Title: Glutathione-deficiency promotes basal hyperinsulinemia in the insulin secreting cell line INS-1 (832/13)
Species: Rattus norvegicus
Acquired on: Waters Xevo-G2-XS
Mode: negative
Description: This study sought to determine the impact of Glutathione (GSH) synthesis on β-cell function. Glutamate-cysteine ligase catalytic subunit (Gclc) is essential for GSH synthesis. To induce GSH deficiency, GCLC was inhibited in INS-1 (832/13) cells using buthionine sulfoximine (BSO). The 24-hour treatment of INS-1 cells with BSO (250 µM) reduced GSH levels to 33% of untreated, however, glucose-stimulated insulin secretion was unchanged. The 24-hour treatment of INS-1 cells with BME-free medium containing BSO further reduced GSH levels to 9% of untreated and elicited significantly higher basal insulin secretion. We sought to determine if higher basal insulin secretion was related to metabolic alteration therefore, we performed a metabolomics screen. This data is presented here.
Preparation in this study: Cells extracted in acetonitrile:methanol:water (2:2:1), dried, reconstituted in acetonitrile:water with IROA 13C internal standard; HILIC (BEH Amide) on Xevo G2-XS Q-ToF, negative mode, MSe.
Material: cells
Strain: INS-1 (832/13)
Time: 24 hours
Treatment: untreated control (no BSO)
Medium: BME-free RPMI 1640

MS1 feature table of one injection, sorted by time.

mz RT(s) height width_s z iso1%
340.005 319 2.5e4 2 - -
407.992 319 1.2e4 2 - -
112.984 319 9.5e3 5 - -
485.020 319 8.8e3 1 - -
325.988 319 6.9e3 2 - -
211.074 319 6.4e3 5 - -
705.995 319 5.9e3 3 - -
623.992 319 5.1e3 3 - -
108.010 319 3.9e4 2 - -
175.998 319 2.8e4 2 - -
239.014 319 2.5e4 1 - -
368.093 320 1.1e4 2 - -
420.117 320 5.9e3 6 - -
221.028 320 5.3e3 4 - -
233.084 321 9.2e3 5 - -
263.096 321 2.0e4 3 1 15
424.122 322 9.4e3 3 - -
498.055 322 5.9e3 3 - -
342.119 322 1.4e4 3 1 18
416.052 322 9.7e3 3 1 15
334.049 322 9.2e3 3 1 11
156.026 322 6.4e3 3 - -
134.046 322 3.8e4 5 - -
170.042 322 3.3e4 3 1 6
199.069 322 7.2e3 2 - -
88.039 323 1.8e4 4 - -
91.049 323 5.0e3 3 - -
376.067 323 1.3e4 3 1 19
294.064 323 6.2e4 3 1 11
347.074 324 1.6e4 5 1 13
374.093 324 9.8e3 5 1 17
322.067 325 1.6e4 5 1 11
212.223 325 1.2e4 111 - -
469.164 325 5.8e3 5 1 27
196.993 325 1.3e4 6 - -
255.232 325 6.0e3 34 - -
549.195 325 5.7e3 4 1 21
232.925 325 8.9e3 4 1 16
165.040 325 8.2e3 7 - -
180.065 325 6.4e3 14 - -
